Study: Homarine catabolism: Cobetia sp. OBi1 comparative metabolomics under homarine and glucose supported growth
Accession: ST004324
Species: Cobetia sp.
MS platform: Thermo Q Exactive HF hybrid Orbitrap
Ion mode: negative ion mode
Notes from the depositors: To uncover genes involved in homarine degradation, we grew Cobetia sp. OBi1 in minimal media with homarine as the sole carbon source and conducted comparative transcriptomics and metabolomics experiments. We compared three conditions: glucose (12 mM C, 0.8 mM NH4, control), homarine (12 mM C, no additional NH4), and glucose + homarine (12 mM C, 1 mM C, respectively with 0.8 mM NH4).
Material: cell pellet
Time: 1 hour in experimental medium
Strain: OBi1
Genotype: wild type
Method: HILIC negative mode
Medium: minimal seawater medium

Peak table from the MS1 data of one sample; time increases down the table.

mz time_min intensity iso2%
69.008 3.36 9.0e4 -
173.083 3.36 9.0e4 -
116.024 3.36 8.9e4 -
177.078 3.36 8.8e4 -
104.024 3.36 7.7e4 -
198.078 3.36 7.6e4 -
144.056 3.36 7.3e4 -
149.046 3.36 7.3e4 -
146.072 3.36 7.1e4 -
135.067 3.36 6.5e4 -
135.055 3.36 6.2e4 -
189.078 3.36 6.2e4 -
162.078 3.36 6.2e4 -
165.078 3.36 5.9e4 -
123.067 3.36 5.8e4 -
184.062 3.36 4.9e4 -
115.014 3.36 4.7e4 -
148.062 3.36 4.5e4 -
173.046 3.36 4.4e4 -
84.027 3.36 4.2e4 -
98.035 3.36 4.2e4 -
225.089 3.36 4.1e4 -
414.876 3.36 3.5e4 -
93.045 3.36 3.4e4 -
174.078 3.36 3.3e4 -
139.050 3.36 3.2e4 -
152.046 3.36 3.2e4 -
164.046 3.36 3.0e4 -
94.040 3.36 2.8e4 -
138.030 3.38 3.5e4 -
61.009 3.38 2.7e4 -
122.024 3.40 5.9e4 -
97.028 3.40 2.7e4 -
61.027 3.41 3.4e4 -
94.740 3.41 3.3e4 -
169.069 3.43 2.3e5 -
129.038 3.43 3.1e4 -
178.027 3.46 5.2e4 -
141.074 3.46 3.2e4 -
118.040 3.48 2.2e5 -
